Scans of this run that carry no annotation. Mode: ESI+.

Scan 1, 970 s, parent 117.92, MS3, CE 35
BEGIN PEAKS
71.990 (1000)
72.866 (26)
END PEAKS

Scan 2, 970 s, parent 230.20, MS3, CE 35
BEGIN PEAKS
184.115 (1000)
202.187 (69)
148.062 (25)
END PEAKS

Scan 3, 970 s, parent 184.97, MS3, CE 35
BEGIN PEAKS
138.912 (1000)
166.805 (747)
159.168 (297)
140.923 (265)
END PEAKS

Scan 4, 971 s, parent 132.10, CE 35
BEGIN PEAKS
85.908 (1000)
END PEAKS

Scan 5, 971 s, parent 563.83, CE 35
BEGIN PEAKS
545.254 (1000)
446.844 (780)
340.819 (680)
342.290 (630)
528.390 (629)
527.142 (481)
506.298 (437)
503.146 (401)
409.219 (373)
304.914 (362)
416.988 (346)
398.138 (316)
505.239 (300)
250.144 (259)
348.235 (236)
433.043 (201)
414.892 (193)
491.077 (190)
445.435 (177)
389.156 (172)
424.444 (155)
488.949 (155)
412.817 (144)
503.781 (132)
516.879 (132)
401.150 (125)
442.873 (121)
492.271 (98)
END PEAKS

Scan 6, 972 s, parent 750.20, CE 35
BEGIN PEAKS
631.850 (1000)
524.545 (847)
732.041 (720)
582.150 (664)
581.282 (554)
709.288 (502)
714.161 (480)
632.937 (365)
634.273 (303)
692.251 (299)
723.351 (268)
703.599 (237)
END PEAKS

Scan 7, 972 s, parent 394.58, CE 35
BEGIN PEAKS
276.047 (1000)
358.218 (395)
376.092 (341)
377.663 (191)
304.075 (181)
253.089 (156)
263.231 (130)
246.976 (105)
260.051 (86)
336.137 (86)
303.282 (73)
END PEAKS

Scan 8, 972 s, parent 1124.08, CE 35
BEGIN PEAKS
1058.089 (1000)
638.535 (307)
995.225 (265)
END PEAKS

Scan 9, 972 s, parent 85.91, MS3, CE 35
BEGIN PEAKS
68.782 (1000)
END PEAKS

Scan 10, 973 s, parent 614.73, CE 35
BEGIN PEAKS
513.844 (1000)
495.219 (823)
483.140 (689)
387.744 (444)
401.215 (193)
END PEAKS

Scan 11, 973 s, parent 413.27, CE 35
BEGIN PEAKS
301.126 (1000)
282.228 (536)
313.011 (241)
356.012 (182)
377.059 (156)
342.415 (150)
170.942 (131)
280.985 (117)
177.125 (101)
297.302 (95)
322.381 (89)
189.107 (59)
330.935 (48)
274.028 (47)
374.981 (47)
345.243 (43)
285.208 (43)
298.106 (39)
299.824 (33)
295.021 (31)
232.129 (23)
353.176 (19)
END PEAKS

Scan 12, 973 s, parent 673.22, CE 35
BEGIN PEAKS
527.692 (1000)
557.339 (862)
555.183 (760)
504.246 (569)
523.478 (544)
291.215 (431)
635.833 (425)
505.147 (421)
645.554 (385)
655.324 (341)
356.202 (308)
511.697 (293)
556.265 (288)
611.923 (273)
562.180 (272)
472.484 (262)
627.695 (214)
582.844 (202)
526.121 (189)
503.089 (168)
612.981 (168)
END PEAKS

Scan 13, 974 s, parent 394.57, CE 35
BEGIN PEAKS
276.093 (1000)
293.786 (169)
359.042 (108)
247.065 (103)
336.130 (92)
319.349 (84)
375.998 (82)
287.727 (65)
377.240 (64)
327.272 (47)
265.240 (42)
198.917 (40)
280.276 (38)
274.227 (32)
275.037 (31)
263.072 (30)
295.314 (30)
330.889 (28)
277.116 (25)
264.220 (25)
337.054 (19)
334.367 (18)
350.162 (12)
END PEAKS

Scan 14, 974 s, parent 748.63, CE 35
BEGIN PEAKS
684.559 (1000)
690.166 (895)
599.144 (461)
706.328 (425)
677.208 (381)
658.394 (237)
690.869 (150)
629.001 (116)
688.130 (106)
END PEAKS

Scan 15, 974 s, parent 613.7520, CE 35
BEGIN PEAKS
482.350 (1000)
556.211 (966)
577.167 (678)
567.194 (636)
514.526 (413)
495.219 (349)
377.001 (331)
498.190 (282)
493.674 (279)
483.132 (245)
554.433 (240)
529.821 (238)
595.018 (196)
411.200 (192)
481.356 (189)
432.289 (164)
596.696 (150)
483.998 (148)
448.739 (136)
463.984 (134)
467.508 (130)
509.399 (118)
601.200 (108)
408.358 (88)
192.100 (81)
479.505 (60)
496.406 (53)
END PEAKS

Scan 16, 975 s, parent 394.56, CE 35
BEGIN PEAKS
276.210 (1000)
275.302 (626)
264.110 (368)
285.748 (368)
262.960 (288)
336.134 (287)
188.998 (179)
282.123 (97)
END PEAKS

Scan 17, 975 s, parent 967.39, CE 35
BEGIN PEAKS
821.031 (1000)
908.428 (449)
851.827 (438)
820.362 (396)
739.115 (359)
868.690 (353)
645.278 (187)
930.882 (100)
283.844 (84)
END PEAKS

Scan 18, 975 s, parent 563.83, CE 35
BEGIN PEAKS
266.275 (1000)
402.396 (515)
444.974 (438)
474.469 (371)
503.581 (292)
466.299 (260)
353.288 (251)
487.531 (241)
448.134 (197)
445.894 (174)
545.195 (168)
496.326 (165)
223.983 (160)
451.058 (142)
434.345 (124)
235.273 (115)
END PEAKS

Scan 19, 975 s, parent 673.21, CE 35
BEGIN PEAKS
654.939 (1000)
636.811 (758)
557.225 (723)
555.133 (664)
518.073 (643)
628.864 (604)
653.988 (442)
523.975 (354)
541.685 (318)
545.228 (244)
348.054 (231)
527.234 (223)
542.451 (187)
503.060 (167)
634.873 (166)
600.949 (159)
471.255 (146)
506.997 (132)
584.194 (132)
555.965 (131)
498.331 (126)
519.121 (110)
504.284 (82)
END PEAKS

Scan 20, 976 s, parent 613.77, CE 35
BEGIN PEAKS
495.125 (1000)
429.465 (887)
574.870 (742)
482.387 (655)
596.391 (501)
199.139 (436)
498.304 (429)
461.936 (381)
576.950 (332)
485.218 (186)
END PEAKS

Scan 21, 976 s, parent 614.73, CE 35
BEGIN PEAKS
595.484 (1000)
485.169 (822)
579.152 (546)
449.243 (534)
568.202 (526)
527.095 (378)
576.019 (376)
557.261 (317)
568.999 (208)
522.317 (177)
496.137 (177)
498.035 (162)
END PEAKS

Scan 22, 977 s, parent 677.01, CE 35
BEGIN PEAKS
659.394 (1000)
527.224 (692)
545.251 (687)
564.558 (564)
500.347 (520)
641.337 (506)
469.855 (447)
618.868 (420)
548.480 (367)
560.923 (309)
536.402 (276)
528.034 (244)
638.069 (227)
529.641 (218)
510.603 (189)
603.160 (173)
597.270 (162)
658.461 (107)
565.971 (88)
END PEAKS

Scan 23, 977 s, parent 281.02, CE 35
BEGIN PEAKS
162.988 (1000)
263.108 (522)
235.089 (45)
181.047 (27)
261.923 (26)
242.851 (26)
104.912 (24)
222.154 (23)
181.885 (18)
129.101 (18)
220.850 (18)
137.149 (16)
264.224 (15)
151.998 (14)
113.114 (10)
END PEAKS

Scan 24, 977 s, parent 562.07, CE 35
BEGIN PEAKS
543.230 (1000)
340.022 (689)
460.288 (549)
489.370 (304)
471.302 (234)
244.221 (164)
447.333 (125)
472.282 (121)
341.217 (117)
443.821 (113)
490.493 (99)
400.105 (69)
369.270 (64)
413.442 (61)
359.195 (50)
422.287 (50)
504.366 (46)
523.060 (43)
544.134 (41)
453.476 (40)
358.250 (37)
268.174 (27)
356.074 (27)
322.285 (25)
461.455 (17)
430.193 (14)
END PEAKS

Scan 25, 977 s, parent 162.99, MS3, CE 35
BEGIN PEAKS
62.886 (1000)
END PEAKS

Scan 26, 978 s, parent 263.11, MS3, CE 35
BEGIN PEAKS
244.975 (1000)
235.035 (696)
147.022 (125)
162.880 (104)
207.333 (63)
216.841 (60)
252.993 (37)
172.750 (24)
END PEAKS

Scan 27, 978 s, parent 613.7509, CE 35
BEGIN PEAKS
482.362 (1000)
496.277 (975)
498.316 (734)
577.942 (655)
577.120 (584)
527.167 (478)
567.638 (470)
555.190 (457)
484.301 (457)
495.359 (406)
523.066 (359)
462.998 (337)
566.988 (274)
376.091 (260)
464.078 (249)
596.139 (217)
554.112 (217)
263.878 (217)
595.072 (157)
408.021 (154)
475.168 (134)
556.036 (123)
404.301 (113)
END PEAKS

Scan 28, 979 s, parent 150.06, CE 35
BEGIN PEAKS
132.933 (1000)
103.995 (298)
END PEAKS

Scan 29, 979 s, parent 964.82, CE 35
BEGIN PEAKS
853.741 (1000)
917.249 (783)
849.490 (396)
795.061 (393)
688.659 (260)
567.227 (223)
862.810 (184)
END PEAKS

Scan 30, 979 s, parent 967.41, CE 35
BEGIN PEAKS
851.330 (1000)
906.892 (872)
818.068 (305)
837.818 (266)
909.232 (264)
929.420 (188)
473.058 (167)
755.078 (162)
852.008 (161)
END PEAKS

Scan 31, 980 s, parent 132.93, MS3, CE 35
BEGIN PEAKS
104.811 (1000)
86.942 (916)
85.006 (277)
74.954 (231)
60.895 (198)
88.910 (67)
56.954 (30)
114.810 (19)
END PEAKS

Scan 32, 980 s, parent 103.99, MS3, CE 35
BEGIN PEAKS
55.943 (1000)
END PEAKS

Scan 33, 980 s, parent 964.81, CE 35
BEGIN PEAKS
943.893 (1000)
END PEAKS

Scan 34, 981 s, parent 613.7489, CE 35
BEGIN PEAKS
484.593 (1000)
497.733 (885)
553.380 (769)
496.340 (346)
394.414 (313)
495.196 (270)
554.638 (241)
475.071 (237)
594.466 (149)
464.303 (139)
END PEAKS

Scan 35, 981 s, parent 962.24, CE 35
BEGIN PEAKS
894.084 (1000)
812.548 (701)
831.008 (680)
691.740 (632)
702.406 (570)
425.121 (527)
719.582 (453)
690.158 (425)
932.906 (425)
END PEAKS

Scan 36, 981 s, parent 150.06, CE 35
BEGIN PEAKS
132.939 (1000)
103.992 (300)
END PEAKS

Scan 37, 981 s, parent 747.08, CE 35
BEGIN PEAKS
518.323 (1000)
702.323 (865)
701.156 (523)
703.475 (250)
551.821 (221)
END PEAKS

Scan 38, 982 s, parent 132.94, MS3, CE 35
BEGIN PEAKS
86.847 (1000)
104.847 (869)
84.894 (403)
60.875 (65)
75.066 (56)
114.845 (32)
90.927 (28)
89.065 (13)
56.745 (11)
END PEAKS

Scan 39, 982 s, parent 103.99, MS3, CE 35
BEGIN PEAKS
55.920 (1000)
END PEAKS

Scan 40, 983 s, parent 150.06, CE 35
BEGIN PEAKS
132.946 (1000)
103.935 (308)
END PEAKS

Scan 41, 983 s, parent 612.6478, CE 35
BEGIN PEAKS
495.693 (1000)
596.510 (942)
577.148 (474)
582.834 (418)
441.004 (363)
568.085 (342)
463.117 (310)
573.652 (281)
578.094 (273)
520.910 (268)
532.924 (266)
566.979 (213)
485.187 (169)
594.362 (135)
447.199 (135)
406.062 (108)
536.802 (100)
509.661 (97)
471.237 (93)
482.441 (90)
466.296 (90)
499.755 (57)
465.369 (52)
END PEAKS

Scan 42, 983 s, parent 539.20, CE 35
BEGIN PEAKS
521.140 (1000)
318.086 (708)
503.211 (130)
336.043 (95)
421.180 (83)
368.051 (53)
480.241 (41)
522.277 (41)
423.126 (35)
410.011 (32)
408.262 (31)
473.355 (27)
212.801 (25)
481.335 (23)
478.290 (17)
496.136 (16)
209.820 (15)
413.426 (15)
479.059 (14)
495.016 (14)
227.942 (14)
390.198 (12)
509.152 (12)
459.062 (12)
481.976 (12)
366.227 (12)
475.247 (11)
391.120 (10)
END PEAKS

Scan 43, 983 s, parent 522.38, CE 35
BEGIN PEAKS
375.967 (1000)
391.040 (752)
504.011 (700)
405.186 (661)
404.310 (635)
433.302 (631)
495.144 (507)
383.238 (472)
484.248 (339)
353.393 (308)
464.113 (268)
504.993 (248)
328.220 (222)
406.089 (221)
319.689 (205)
502.374 (204)
377.392 (183)
349.065 (182)
392.129 (181)
476.108 (180)
506.667 (167)
333.052 (164)
461.806 (159)
190.944 (149)
396.189 (149)
432.192 (149)
436.325 (141)
417.078 (133)
END PEAKS

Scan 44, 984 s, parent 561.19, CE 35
BEGIN PEAKS
340.282 (1000)
543.341 (657)
489.276 (557)
460.236 (476)
443.122 (333)
523.299 (207)
470.155 (120)
445.165 (118)
347.406 (83)
542.201 (75)
431.024 (67)
400.205 (61)
503.154 (51)
472.180 (51)
443.969 (45)
525.312 (43)
341.307 (40)
544.296 (34)
501.230 (32)
401.110 (24)
END PEAKS

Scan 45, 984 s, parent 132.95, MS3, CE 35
BEGIN PEAKS
86.948 (1000)
104.932 (859)
84.894 (317)
60.936 (133)
74.781 (96)
88.841 (52)
114.809 (22)
56.838 (21)
END PEAKS

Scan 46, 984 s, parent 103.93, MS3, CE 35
BEGIN PEAKS
55.883 (1000)
END PEAKS

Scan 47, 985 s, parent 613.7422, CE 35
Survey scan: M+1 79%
BEGIN PEAKS
567.595 (1000)
495.587 (902)
482.143 (900)
577.063 (855)
484.475 (608)
468.206 (567)
498.913 (521)
568.615 (519)
496.270 (475)
509.807 (449)
578.350 (440)
575.323 (384)
549.341 (380)
464.312 (379)
401.380 (346)
555.990 (302)
462.992 (280)
487.250 (279)
594.997 (279)
533.993 (275)
511.852 (240)
497.040 (232)
596.631 (203)
477.967 (183)
364.055 (182)
497.968 (163)
479.939 (140)
466.276 (133)
END PEAKS

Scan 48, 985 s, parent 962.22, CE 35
BEGIN PEAKS
888.600 (1000)
944.489 (867)
719.739 (704)
801.176 (309)
939.159 (186)
END PEAKS

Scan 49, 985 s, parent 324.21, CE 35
BEGIN PEAKS
268.091 (1000)
225.020 (86)
307.063 (28)
212.056 (22)
END PEAKS

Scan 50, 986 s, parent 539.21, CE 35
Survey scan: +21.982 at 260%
BEGIN PEAKS
318.115 (1000)
521.101 (820)
421.118 (201)
501.136 (129)
423.101 (113)
408.206 (92)
496.154 (81)
336.108 (79)
425.284 (77)
503.307 (68)
378.066 (54)
350.371 (51)
390.112 (50)
177.163 (49)
227.832 (37)
456.907 (31)
522.343 (29)
399.372 (27)
END PEAKS

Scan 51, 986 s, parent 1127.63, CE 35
BEGIN PEAKS
1062.182 (1000)
END PEAKS

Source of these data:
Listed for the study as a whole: food metagenome, blank sample
MS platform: LTQ-FT (Thermo Fisher Scientific)
Sample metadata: food: Cheese (Parmesan); organism: food metagenome
Title: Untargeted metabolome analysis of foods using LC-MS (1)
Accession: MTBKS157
